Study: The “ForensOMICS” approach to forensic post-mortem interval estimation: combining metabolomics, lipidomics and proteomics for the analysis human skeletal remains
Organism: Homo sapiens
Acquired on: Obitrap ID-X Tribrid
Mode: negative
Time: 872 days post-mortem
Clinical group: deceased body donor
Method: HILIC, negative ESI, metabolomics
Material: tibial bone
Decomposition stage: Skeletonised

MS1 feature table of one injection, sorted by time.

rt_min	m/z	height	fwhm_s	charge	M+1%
1.46	397.087	4.0e4	7	1	28
1.47	368.081	2.2e5	9	1	26
1.47	544.311	1.9e5	8	1	44
1.47	616.350	1.8e5	6	1	43
1.47	421.297	1.3e5	7	1	27
1.47	691.534	9.9e4	7	1	57
1.47	511.174	7.3e4	7	1	44
1.47	377.243	4.0e4	12	-	-
1.47	730.436	3.9e4	18	-	-
1.47	600.373	3.8e4	7	1	56
1.48	416.282	2.3e5	7	1	28
1.48	625.448	4.6e4	5	1	43
1.48	421.278	4.2e4	7	1	23
1.49	658.397	2.1e5	8	1	54
1.49	403.286	1.4e5	7	1	25
1.49	569.334	8.4e4	7	-	-
1.49	377.299	4.7e4	8	-	-
1.51	675.387	8.7e4	5	1	39
1.51	438.287	7.3e4	6	-	-
1.51	561.301	5.8e4	10	1	44
1.51	534.282	5.6e4	9	-	-
1.52	648.368	6.9e4	9	1	54
1.52	606.322	6.5e4	9	1	43
1.52	633.341	4.8e4	12	1	53
1.52	443.167	4.0e4	4	-	-
1.53	400.268	1.1e5	6	1	23
1.53	685.339	5.1e4	8	-	-
1.53	431.227	5.0e4	7	-	-
1.53	490.287	4.7e4	7	-	-
1.53	489.266	4.7e4	7	-	-
1.55	517.298	2.2e5	7	1	38
1.55	473.253	1.1e5	6	1	31
1.55	369.019	9.3e4	5	-	-
1.55	477.170	7.9e4	6	-	-
1.55	482.331	7.3e4	7	-	-
1.55	487.305	5.9e4	8	-	-
1.55	540.166	4.8e4	5	-	-
1.55	355.099	4.5e4	5	-	-
1.56	368.244	2.6e5	12	-	-
1.56	375.201	1.3e5	8	1	28
1.56	393.017	5.9e4	5	-	-
1.56	359.131	4.0e4	5	-	-
1.57	386.968	1.2e5	6	-	-
1.57	413.123	8.2e4	7	-	-
1.57	407.167	8.2e4	5	-	-
1.57	364.966	7.7e4	6	-	-
1.57	370.074	6.9e4	8	-	-
1.57	389.216	4.9e4	6	-	-
1.57	398.253	4.7e4	6	-	-
1.58	513.304	4.2e4	7	-	-
1.59	481.329	1.9e5	8	-	-
1.59	489.285	1.9e5	8	-	-
1.59	381.190	9.9e4	8	1	24
1.59	439.281	9.4e4	8	-	-
1.59	515.320	8.2e4	8	-	-
1.59	453.296	4.2e4	5	-	-
1.59	484.328	4.1e4	6	-	-
1.60	439.193	1.5e5	7	-	-
1.60	415.232	1.0e5	6	-	-
1.60	422.201	3.9e4	6	-	-
1.61	925.442	7.6e4	6	1	75
1.61	373.185	7.3e4	8	-	-
1.61	370.993	3.9e4	5	-	-
1.62	613.317	1.5e5	4	1	31
1.62	726.384	1.5e5	9	1	48
1.62	473.198	1.4e5	6	-	-
1.62	684.337	1.3e5	8	-	-
1.62	612.298	9.2e4	10	-	-
1.62	637.322	7.9e4	8	-	-
1.62	355.174	7.9e4	3	-	-
1.62	357.115	6.5e4	7	-	-
1.62	549.166	5.8e4	3	-	-
1.62	377.084	5.8e4	3	-	-
1.62	514.338	5.5e4	10	-	-
1.62	378.202	5.4e4	5	-	-
1.62	507.218	5.2e4	4	-	-
1.62	461.238	5.1e4	2	-	-
1.63	526.205	2.3e5	4	1	26
1.63	421.297	1.7e5	4	1	29
1.63	455.188	1.3e5	5	-	-
1.63	583.227	1.2e5	3	1	46
1.63	485.310	1.2e5	6	-	-
1.63	437.177	1.1e5	5	-	-
1.63	645.245	1.0e5	3	-	-
1.63	399.200	9.0e4	7	-	-
1.63	471.294	7.4e4	9	-	-
1.63	359.161	5.1e4	3	-	-
1.63	498.021	4.5e4	3	-	-
1.64	548.018	1.5e5	3	-	-
1.64	536.234	1.3e5	5	-	-
1.64	387.113	1.2e5	5	-	-
1.64	593.255	9.3e4	5	-	-
1.64	420.989	8.1e4	6	-	-
1.64	407.206	7.5e4	9	-	-
1.64	509.235	7.2e4	6	-	-
1.64	710.312	6.4e4	3	-	-
1.64	662.104	6.3e4	2	-	-
1.64	441.159	5.9e4	2	-	-
1.64	525.304	5.3e4	4	-	-
1.65	457.204	2.6e5	4	-	-
1.65	598.015	1.8e5	3	-	-
1.65	527.357	1.7e5	5	-	-
1.65	411.237	1.6e5	7	-	-
1.65	381.203	1.6e5	4	-	-
1.65	409.221	1.6e5	9	-	-
1.65	537.341	1.5e5	6	-	-
1.65	709.202	1.3e5	3	-	-
1.65	357.190	1.3e5	11	-	-
1.65	379.188	1.2e5	3	-	-
1.65	712.101	1.2e5	2	-	-
1.65	365.195	1.2e5	8	-	-
1.65	371.206	9.9e4	5	-	-
1.65	540.360	7.9e4	7	-	-
1.65	507.369	7.5e4	5	-	-
1.65	481.203	6.8e4	4	-	-
1.65	389.196	6.7e4	6	-	-
1.65	527.245	6.4e4	4	-	-
1.65	358.221	6.1e4	2	-	-
1.65	525.230	5.6e4	3	-	-
1.65	541.336	5.4e4	8	-	-
1.65	429.247	5.4e4	6	-	-
1.65	689.176	5.3e4	3	-	-
1.66	671.435	2.8e5	5	1	37
1.66	444.971	2.7e5	5	-	-
1.66	370.222	2.2e5	3	-	-
1.66	391.212	2.1e5	5	-	-
1.66	697.450	1.9e5	4	-	-
1.66	367.224	1.8e5	4	-	-
1.66	385.221	1.7e5	5	-	-
1.66	741.189	1.6e5	4	-	-
1.66	759.199	1.6e5	3	-	-
1.66	384.237	1.6e5	5	-	-
1.66	387.237	1.5e5	5	-	-
1.66	386.253	1.5e5	4	-	-
1.66	401.252	1.5e5	8	-	-
1.66	691.192	1.4e5	3	-	-
1.66	643.211	1.3e5	3	-	-
1.66	457.315	1.2e5	9	-	-
1.66	354.191	1.2e5	4	-	-
1.66	669.419	1.2e5	5	-	-
1.66	555.351	1.1e5	10	-	-
1.66	354.227	1.1e5	3	-	-
1.66	414.247	1.1e5	5	-	-
1.66	425.216	1.1e5	6	-	-
1.66	455.299	1.0e5	13	-	-
1.66	511.325	1.0e5	7	-	-
1.66	465.207	1.0e5	12	-	-
1.66	423.199	9.8e4	4	-	-
1.66	421.183	9.5e4	4	-	-
1.66	467.224	9.0e4	5	-	-
1.66	401.216	7.1e4	12	-	-
1.66	517.336	6.9e4	5	-	-
1.66	363.180	6.8e4	8	-	-
1.66	535.325	6.2e4	5	-	-
1.66	368.190	5.8e4	5	-	-
1.66	352.211	5.7e4	3	-	-
1.67	681.454	2.6e5	4	1	60
1.67	357.226	2.4e5	5	-	-
1.67	521.346	2.4e5	8	1	43
1.67	361.222	2.2e5	5	-	-
1.67	469.315	2.2e5	7	-	-
1.67	679.439	2.1e5	4	1	49
1.67	363.193	2.0e5	4	-	-
1.67	721.163	2.0e5	4	-	-
1.67	519.331	1.9e5	4	-	-
1.67	656.472	1.5e5	5	-	-
1.67	427.231	1.5e5	8	-	-
1.67	525.341	1.4e5	6	1	44
1.67	705.456	1.4e5	5	1	56
1.67	651.409	1.4e5	6	1	42
1.67	634.430	1.3e5	14	-	-
1.67	372.237	1.3e5	4	-	-
1.67	501.341	1.3e5	5	-	-
1.67	625.430	1.2e5	2	-	-
1.67	452.336	1.2e5	5	-	-
1.67	531.351	1.1e5	3	-	-
1.67	703.442	1.1e5	5	-	-
1.67	602.440	1.1e5	8	-	-
1.67	723.178	1.1e5	4	-	-
1.67	447.258	1.1e5	5	-	-
1.67	699.465	1.0e5	5	-	-
1.67	410.253	1.0e5	6	-	-
1.67	412.269	1.0e5	6	-	-
1.67	707.471	1.0e5	5	-	-
1.67	495.367	9.4e4	4	-	-
1.67	373.221	9.3e4	7	-	-
1.67	435.309	8.9e4	9	-	-
1.67	438.320	8.9e4	2	-	-
1.67	417.227	8.6e4	4	-	-
1.67	453.283	7.9e4	8	-	-
1.67	721.450	7.6e4	4	-	-
1.67	455.336	7.3e4	4	-	-
1.67	690.460	6.0e4	5	-	-
1.68	623.414	2.7e5	3	1	45
1.68	397.258	2.7e5	5	-	-
1.68	683.470	2.3e5	4	1	54
1.68	539.357	2.3e5	4	-	-
1.68	663.445	2.2e5	4	1	67
1.68	471.331	2.0e5	4	-	-
1.68	373.258	1.9e5	4	-	-
